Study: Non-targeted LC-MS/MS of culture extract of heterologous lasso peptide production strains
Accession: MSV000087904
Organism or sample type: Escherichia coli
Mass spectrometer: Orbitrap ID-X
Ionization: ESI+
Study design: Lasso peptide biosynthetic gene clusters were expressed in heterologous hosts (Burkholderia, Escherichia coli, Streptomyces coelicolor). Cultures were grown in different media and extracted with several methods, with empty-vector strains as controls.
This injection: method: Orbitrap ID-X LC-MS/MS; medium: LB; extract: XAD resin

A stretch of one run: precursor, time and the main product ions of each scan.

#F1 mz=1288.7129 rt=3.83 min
155.0813 41
183.1491 70
186.1237 23
200.1392 67
211.1441 75
229.1550 23
245.1135 63
284.1247 183
285.1276 41
308.1972 74
309.2005 29
312.1922 26
314.1714 34
325.1876 28
330.2027 103
331.2055 32
369.2137 47
397.2092 81
398.2126 38
427.2560 999
428.2589 489
489.2343 29
514.2872 257
515.2902 156
654.3820 120
655.3838 116
727.3980 69
728.3992 85

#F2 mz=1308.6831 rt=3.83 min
120.0811 93
198.1241 20
217.1343 196
226.1194 120
229.1554 25
245.1292 97
313.1518 30
315.1677 21
323.1722 37
427.2564 22
430.2309 169
470.2404 52
527.2822 329
557.2726 30
674.3498 999

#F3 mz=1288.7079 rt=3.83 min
155.0814 27
183.1494 71
200.1396 69
211.1443 68
229.1550 52
245.1138 75
284.1250 133
285.1282 38
308.1977 62
309.2007 25
312.1924 26
314.1715 31
325.1878 31
330.2030 96
331.2062 32
369.2143 32
397.2097 70
398.2136 26
427.2563 999
428.2595 469
489.2349 34
514.2878 210
515.2907 137
654.3828 130
655.3856 128
659.3398 29
727.3973 52
728.3998 70

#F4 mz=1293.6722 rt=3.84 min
217.1339 186
218.1371 78
245.1136 999
246.1168 342
247.1186 76
268.1661 47
269.1693 21
314.1717 29
387.2404 41
388.2437 32
392.1829 32
393.1866 23
415.2354 74
416.2388 55
417.2407 20
489.2344 268
490.2378 268
491.2401 109
659.3403 148
660.3431 243
661.3458 152

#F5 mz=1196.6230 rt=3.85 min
183.1493 34
185.0921 58
203.1029 25
211.1440 25
217.1185 213
229.1549 999
296.1610 79
314.1714 850
316.1328 47
360.1951 137
391.2352 48
419.2295 67
427.2558 121
562.2905 196
617.3288 140
635.3392 168

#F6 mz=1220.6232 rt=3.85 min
217.1333 196
229.1546 31
245.1131 999
268.1657 49
273.1599 20
387.2395 56
392.1823 44
415.2346 103
489.2337 444
560.2712 22
659.3387 336

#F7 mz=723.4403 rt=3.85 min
86.0964 21
115.0865 47
169.1336 183
185.1649 82
197.1285 84
198.1237 52
200.1030 65
201.0870 54
213.1599 86
218.1136 61
226.1188 280
298.1399 83
310.2128 87
315.1662 999
381.2866 26
409.2812 48
511.2860 198

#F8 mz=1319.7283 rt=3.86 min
133.0608 31
185.1649 36
213.0872 65
215.1393 133
216.1426 25
217.1340 27
230.1139 999
231.1169 176
243.1344 446
244.1375 92
245.1137 149
246.1168 47
329.1824 52
342.2024 21
356.2184 249
357.2214 99
427.2926 51
428.2952 26
455.2869 176
456.2900 100
489.2341 42
490.2379 39
659.3400 23
660.3422 39
661.3455 22
684.3916 194
685.3948 197

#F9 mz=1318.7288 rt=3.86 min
133.0608 27
185.1650 37
213.0872 66
215.1393 142
217.1340 49
230.1139 999
243.1344 469
245.1137 272
246.1169 48
329.1823 57
342.2027 25
356.2184 290
415.2346 23
427.2925 73
455.2869 239
489.2343 88
490.2376 53
659.3397 62
660.3428 61
684.3916 321

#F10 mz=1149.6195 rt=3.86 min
217.1340 198
218.1373 87
229.1553 102
230.1584 54
245.1139 999
246.1171 364
247.1188 93
268.1665 43
269.1695 23
314.1718 36
315.1752 25
316.1721 25
387.2407 39
388.2439 36
392.1834 28
393.1868 23
415.2355 60
416.2389 66
417.2403 24
489.2348 222
490.2383 273
491.2405 126
659.3405 108
660.3433 209
661.3459 179

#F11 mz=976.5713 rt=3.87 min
156.0768 24
183.1492 120
199.1077 22
211.1442 105
217.1185 229
229.1549 734
230.1581 73
244.1293 109
245.1321 29
284.1248 47
296.1610 91
314.1712 999
342.2389 438
391.2346 58
419.2294 78
427.2557 148
488.2853 24
617.3282 152
635.3382 184

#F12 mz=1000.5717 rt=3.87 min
217.1338 194
229.1550 79
245.1136 999
268.1662 51
387.2405 60
392.1833 43
415.2352 90
489.2347 417
560.2727 27
659.3406 304

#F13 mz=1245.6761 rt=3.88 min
133.0607 31
185.1648 37
213.0870 61
215.1391 142
230.1136 999
243.1341 466
329.1820 56
342.2022 24
356.2179 297
427.2924 69
455.2863 227
684.3906 273

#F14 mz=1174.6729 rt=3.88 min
133.0605 29
185.1648 40
213.0870 66
215.1391 135
230.1137 999
243.1342 471
329.1824 55
342.2029 24
356.2184 303
427.2927 66
455.2875 229
540.3394 24
684.3936 279

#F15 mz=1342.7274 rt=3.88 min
133.0606 33
185.1648 38
213.0870 76
215.1390 129
217.1337 109
230.1137 999
231.1167 170
243.1342 451
244.1371 86
245.1134 593
246.1166 101
268.1660 31
329.1821 54
356.2180 244
357.2212 90
392.1830 27
415.2356 44
416.2380 30
427.2923 62
428.2959 29
455.2867 184
456.2900 98
489.2341 196
490.2373 116
659.3394 138
660.3423 144
684.3915 199
685.3949 199

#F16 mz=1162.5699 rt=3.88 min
217.1334 212
245.1132 999
268.1657 50
316.1652 22
387.2397 57
392.1822 43
415.2343 107
489.2336 446
528.3377 25
560.2712 30
659.3384 351
1126.5249 29

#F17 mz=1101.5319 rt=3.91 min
115.0863 22
201.0869 25
213.0871 51
215.1391 88
226.1183 22
230.1136 26
243.1342 220
244.1302 24
259.0928 43
282.1089 28
300.1196 59
314.1714 57
325.1501 22
353.1455 42
356.2182 99
371.1570 39
455.2870 21
500.1988 80
527.2838 25
629.2415 44
647.2521 999
746.3185 68
754.3941 21
825.4349 23
1101.5341 219

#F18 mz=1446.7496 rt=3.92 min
167.0815 69
183.1496 299
184.1084 89
195.0770 57
211.1445 181
212.1035 507
226.1188 59
230.1145 102
239.1136 52
243.1348 52
244.1303 70
286.1771 629
309.1564 98
314.1718 74
325.1878 49
352.1980 59
394.2472 62
413.2053 55
422.2408 126
497.2720 833
527.2489 116
541.2995 42
624.3013 50
677.3976 63
737.3828 150
795.3945 51
812.4182 999
852.4834 60

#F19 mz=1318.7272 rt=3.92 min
133.0606 32
185.1648 31
213.0871 66
215.1392 138
230.1137 999
243.1342 458
329.1823 62
342.2025 27
356.2181 287
427.2923 67
455.2865 229
684.3914 321

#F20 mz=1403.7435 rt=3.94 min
167.0814 49
183.1491 340
184.1079 46
211.1441 204
212.1030 453
215.1392 76
229.1547 42
243.1339 135
244.1325 49
245.1133 662
246.1161 102
309.1563 102
312.1918 66
314.1714 104
326.1732 45
330.2026 481
394.2453 68
405.2147 51
413.2040 325
414.2078 135
422.2405 180
427.2569 46
524.2991 60
525.3103 45
541.2977 999
650.3513 90
768.4117 166
769.4100 681

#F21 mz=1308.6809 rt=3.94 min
120.0808 94
198.1238 23
217.1339 193
226.1190 127
245.1288 104
313.1512 29
315.1679 24
323.1716 36
412.2205 21
427.2561 41
428.2140 21
430.2302 158
470.2403 43
527.2817 315
557.2719 30
656.3398 21
674.3494 999

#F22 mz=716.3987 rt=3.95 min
84.0826 134
86.0982 278
104.0550 87
110.0738 89
115.0891 190
120.0835 127
129.1051 408
169.1375 92
183.1536 322
198.1287 156
211.1494 222
217.1401 249
226.1243 733
226.1606 290
244.1354 147
245.1351 103
292.1373 188
293.1211 136
310.1483 85
340.1419 218
355.2067 114
390.1773 116
391.2114 76
407.2039 999
425.2343 105
472.2876 258
506.2769 79
510.2510 92

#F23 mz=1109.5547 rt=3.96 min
126.0546 21
183.1490 76
195.1125 24
199.1079 25
203.1023 52
211.1442 51
217.1183 239
229.1547 249
230.1138 27
244.1301 28
294.1808 23
296.1606 86
314.1712 999
315.1738 33
340.1501 30
391.2353 59
409.2444 23
411.1873 37
419.2288 70
427.2561 162
617.3292 170
635.3392 223

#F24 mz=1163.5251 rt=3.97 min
120.0800 190
136.0748 103
157.0962 108
167.0808 179
185.0912 186
197.1273 104
203.1016 351
207.1124 102
217.0810 129
230.1129 285
314.1475 103
340.1496 253
383.1906 96
401.1823 92
411.1878 283
428.2142 300
516.2101 179
534.2191 533
574.2502 101
647.3033 146
803.3216 92
821.3313 246
876.4081 112
906.4210 142
916.4044 363
934.4149 999
969.4888 247
969.9890 159

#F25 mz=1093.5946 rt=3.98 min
126.0550 35
169.1337 343
183.1495 34
195.1130 21
197.1286 310
211.1444 30
217.1187 58
263.1393 476
294.1817 24
296.1612 27
314.1715 257
360.1920 802
427.2560 45
459.2603 999
617.3289 39
635.3390 48
1093.5803 36

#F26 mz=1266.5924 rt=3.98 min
120.0810 62
183.1131 35
199.1080 82
203.1030 46
217.1340 150
227.1030 175
229.1186 120
229.1551 57
245.1288 111
247.1289 24
326.1714 26
340.1506 30
344.1816 305
374.1716 97
392.1828 25
411.1881 40
491.2491 999
574.2502 29

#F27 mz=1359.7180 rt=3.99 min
167.0813 79
183.1490 273
184.1081 95
195.0764 66
211.1439 187
212.1029 668
229.1548 444
230.1583 43
286.1765 648
309.1537 79
314.1729 50
377.2190 55
394.2459 53
411.1879 61
422.2410 128
427.2556 53
428.2137 105
440.2503 345
441.2531 71
491.2481 44
497.2712 999
527.2501 48
650.3541 45
725.3813 518
755.3919 180
756.3911 57
970.9836 54
971.4816 57

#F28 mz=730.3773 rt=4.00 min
120.0826 65
141.1045 50
143.1202 72
169.1001 44
171.1158 55
199.1112 180
201.0905 124
217.1376 399
227.1068 312
245.1182 559
268.1708 62
273.1652 31
296.1669 33
298.1467 33
316.0915 29
316.1110 44
316.1569 999
339.2095 28
344.2034 29
387.2476 48
392.1898 39
415.2427 50
458.2865 28
463.2280 51
471.2331 29
486.2788 54
489.2439 193
560.2827 355

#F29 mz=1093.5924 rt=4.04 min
126.0551 39
169.1338 343
195.1129 20
197.1287 337
217.1188 65
263.1394 498
294.1820 26
296.1615 23
314.1717 253
360.1920 809
419.2298 21
427.2559 88
428.2593 31
459.2604 999
617.3284 42
635.3391 55
1093.5767 27

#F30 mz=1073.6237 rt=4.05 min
126.0550 35
183.1493 304
211.1442 336
217.1185 54
229.1549 411
296.1609 21
314.1711 200
326.2075 850
427.2555 29
439.2912 999
617.3265 36
635.3376 41

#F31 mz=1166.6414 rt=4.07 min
169.1339 56
183.1497 63
197.1288 46
200.1398 111
211.1449 54
294.1825 43
302.1726 79
308.1984 149
309.2012 64
391.2362 79
392.2392 57
409.2475 100
410.2502 48
537.3053 73
538.3083 67
620.3426 85
621.3453 101
638.3530 133
639.3569 161
765.4354 59
835.4799 60
865.4819 77
866.4827 218
922.5082 87
939.5181 240
940.5206 999
1062.6041 44
1149.6298 44

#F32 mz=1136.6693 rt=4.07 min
115.0863 54
129.1019 31
198.1235 66
226.1186 511
230.1136 47
243.1369 42
339.2028 307
356.2203 39
371.1927 32
440.2504 60
450.2346 32
451.2188 43
468.2451 495
553.3339 76
567.3145 57
581.3290 305
652.4022 55
667.4119 26
680.3972 307
695.4072 57
780.4957 55
808.4917 157
879.5643 102
889.5467 35
907.5585 526
909.5008 61
1119.6366 49
1136.6630 999

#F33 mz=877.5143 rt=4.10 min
98.0600 45
115.0865 29
126.0549 44
129.1022 72
147.0766 27
169.1338 23
183.1493 360
198.1239 33
211.1442 346
217.1337 32
226.1189 274
226.1554 113
229.1549 450
244.1293 335
325.1872 228
326.2076 931
327.2029 33
391.2017 89
410.2768 31
422.2409 31
438.2715 118
439.2917 999
440.2503 91
535.3216 43
606.3971 24
634.3903 136
813.3928 34
877.5071 132

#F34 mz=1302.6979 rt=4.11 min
167.0818 60
184.1084 84
195.0768 60
201.1238 48
212.1035 545
229.1553 917
264.1354 24
309.1490 40
314.1722 63
326.1721 38
343.1989 44
377.2198 23
423.2258 40
440.2518 999
651.3365 50
668.3624 262

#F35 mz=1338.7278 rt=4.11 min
167.0814 89
183.1490 33
184.1081 97
185.1118 23
195.0762 55
201.1231 50
212.1032 598
213.1062 245
214.1086 73
229.1549 999
230.1581 466
231.1603 136
264.1342 31
309.1472 47
326.1729 30
343.1971 37
423.2290 23
424.2325 30
440.2520 690
441.2550 655
442.2578 344
443.2602 93
652.3453 31
668.3636 99
669.3669 173
670.3688 177
671.3745 74
1338.7207 28

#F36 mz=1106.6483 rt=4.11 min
167.0818 44
183.1496 135
184.1085 76
195.0768 54
201.1239 37
211.1446 125
212.1035 483
229.1552 999
264.1348 23
284.1253 22
309.1494 34
326.1711 25
326.2083 328
343.1985 39
423.2256 36
439.2927 315
440.2513 945
651.3353 38
668.3613 221

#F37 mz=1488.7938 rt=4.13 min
167.0815 66
183.1492 36
184.1080 77
195.0765 53
201.1232 43
212.1030 504
229.1548 836
244.1295 30
268.1660 33
278.1504 151
296.1610 53
309.1481 42
326.1716 35
343.1976 53
377.2194 47
391.2352 64
419.2296 29
423.2259 31
440.2506 999
500.2714 144
527.2815 87
599.3179 132
617.3277 58
651.3336 47
668.3602 307
698.3863 240
716.3961 79
821.3901 63

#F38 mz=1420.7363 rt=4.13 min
167.0814 53
183.1490 24
184.1082 84
195.0767 60
201.1235 33
212.1033 482
226.1192 49
229.1550 893
264.1351 25
309.1493 34
326.1722 48
343.1977 44
355.1619 32
377.2201 29
423.2255 39
440.2510 999
472.2401 52
636.3000 24
651.3365 40
668.3609 310

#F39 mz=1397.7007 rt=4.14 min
181.0971 67
183.1492 187
199.1078 69
209.0925 58
211.1445 115
217.1369 277
226.1185 79
229.1553 58
244.1292 77
245.1315 72
288.1920 61
302.1522 54
340.1329 577
343.1983 212
344.2007 54
358.1431 99
425.2234 266
453.2176 195
471.2281 95
510.2389 143
627.3179 170
644.3400 194
645.3306 999
686.3993 97
714.3824 55
741.3965 53
1170.6005 57
1397.7140 180

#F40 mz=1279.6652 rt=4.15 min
127.0866 65
181.0972 50
183.1494 313
199.1080 58
209.0923 54
211.1443 166
217.1367 247
245.1307 52
263.1392 58
288.1924 59
302.1516 51
340.1326 507
343.1976 394
344.2002 132
358.1431 80
360.1917 82
419.2323 50
425.2223 233
447.2238 57
453.2165 155
459.2604 104
471.2267 79
510.2372 95
627.3159 134
644.3385 360
645.3316 999
698.3839 65
1279.6675 92

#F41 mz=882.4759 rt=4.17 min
173.1281 55
181.0968 79
183.1488 61
199.1074 60
208.1078 145
226.1186 61
244.1292 140
268.1653 70
276.1709 105
278.1500 185
280.1655 55
296.1608 164
321.1920 82
322.1762 140
339.2024 111
367.2340 64
391.2349 84
395.2295 104
419.2300 55
447.2274 122
544.2797 999
555.3137 67
556.3162 110
599.3185 137
617.3282 59
698.3865 106
864.4627 190
882.4751 345

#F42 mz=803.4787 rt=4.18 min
110.0709 509
129.1020 51
133.0604 50
178.1337 136
183.1490 786
211.1440 614
223.1554 544
226.1191 46
229.1549 57
244.1296 112
245.1315 46
246.1450 131
251.1503 699
269.1609 49
308.1974 64
326.1708 142
343.1979 999
421.2826 69
433.2924 52
452.2279 46
456.2824 60
460.2508 44
461.2873 291
480.2220 93
553.3348 552
593.3060 60
666.4177 52
803.4725 734

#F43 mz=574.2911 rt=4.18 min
86.0965 226
104.0529 97
116.0707 38
120.0809 45
153.0661 43
183.1495 999
187.1081 37
197.0923 54
201.1060 50
211.1445 474
215.1029 35
215.1395 157
217.1340 313
219.1165 72
229.1010 35
229.1551 697
233.1501 84
245.1290 231
247.1117 85
296.1974 60
312.1927 83
324.2287 41
330.2028 665
342.1842 219
360.1953 167
427.2733 33
455.2668 75
477.2711 38

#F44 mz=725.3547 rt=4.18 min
86.0982 335
104.0549 132
110.0737 337
116.0732 98
129.1051 101
183.1332 93
183.1536 999
185.0964 125
203.1073 77
211.1494 621
212.1084 206
215.1443 73
226.1246 95
229.1606 218
235.1252 101
244.1357 190
245.1361 101
286.1837 208
295.1738 127
316.1409 116
325.1955 81
326.2162 266
342.1936 89
392.2290 901
400.2107 115
497.2841 168
498.3045 209
523.2720 123

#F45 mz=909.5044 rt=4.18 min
115.0863 145
169.1334 56
197.1284 83
198.1236 141
215.1392 70
226.1187 999
227.1027 85
230.1136 149
243.1350 132
337.1493 51
339.2026 504
340.1867 53
356.2184 86
371.1928 59
422.2415 48
440.2500 103
450.2346 61
451.2188 65
468.2448 768
469.2310 48
470.2314 61
553.3336 132
567.3130 100
581.3296 536
652.4011 134
680.3959 848
682.3854 51
909.5104 307

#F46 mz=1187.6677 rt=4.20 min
183.1494 26
200.1396 58
211.1444 26
217.1186 25
225.0986 31
229.1551 269
253.0936 25
314.1719 104
325.1877 32
326.2080 999
366.1776 25
553.3353 94
635.3463 26
691.3773 37
692.3799 46

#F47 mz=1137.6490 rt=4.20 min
115.0863 43
197.1281 60
198.1235 51
226.1185 431
243.1358 49
262.1398 47
325.1868 85
339.2026 286
356.2191 41
359.1922 152
371.1923 42
438.2708 78
440.2504 49
458.2602 43
468.2448 395
539.3201 41
553.3333 46
567.3132 234
581.3287 212
652.4023 101
680.3965 433
751.4691 61
779.4645 499
808.4914 42
907.5575 136
908.5403 48
910.5015 139
1137.6443 999

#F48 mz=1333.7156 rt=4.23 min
155.0816 102
183.1495 158
217.1339 59
230.1140 186
240.1710 36
245.1290 45
252.1348 71
337.2240 379
365.2189 290
399.2048 23
440.2517 22
484.2916 25
512.2860 21
577.2985 54
581.3452 36
594.3246 473
609.3396 125
741.3920 35
821.4171 27
838.4442 999

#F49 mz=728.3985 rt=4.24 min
86.0983 64
120.0834 36
127.0894 116
155.0851 282
183.1333 43
183.1537 426
211.1495 133
217.1391 185
233.1555 25
240.1768 81
245.1349 117
252.1408 101
268.1726 68
312.2004 28
330.2112 197
337.1817 35
337.2323 482
365.1718 24
365.2280 345
387.2346 79
399.2135 47
484.1671 31
484.2032 56
484.2891 999
609.3557 36
631.3629 45

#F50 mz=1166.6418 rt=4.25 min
183.1494 117
202.0824 174
211.1444 96
215.1393 130
294.1820 70
308.1980 293
312.1928 58
391.2357 156
409.2462 181
537.3040 168
594.3561 95
610.3502 78
620.3420 191
622.3574 78
638.3522 344
695.4096 59
723.4050 205
834.4711 130
851.4635 150
852.4835 999
924.5155 57
934.4998 65
935.4843 67
939.5160 122
952.5104 474
965.5676 59
1148.6304 76
1166.6406 648

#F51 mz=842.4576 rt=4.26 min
155.0827 570
156.0860 194
183.1508 625
184.1540 319
185.1556 154
217.1360 208
230.1154 385
231.1187 288
232.1206 207
240.1730 161
252.1368 191
253.1392 168
331.1647 183
337.2270 439
338.2301 561
339.2333 574
340.2355 300
365.2223 276
366.2266 368
367.2278 445
368.2291 230
369.2327 153
512.2929 224
595.3342 236
596.3348 376
597.3397 590
598.3424 524
842.4611 999
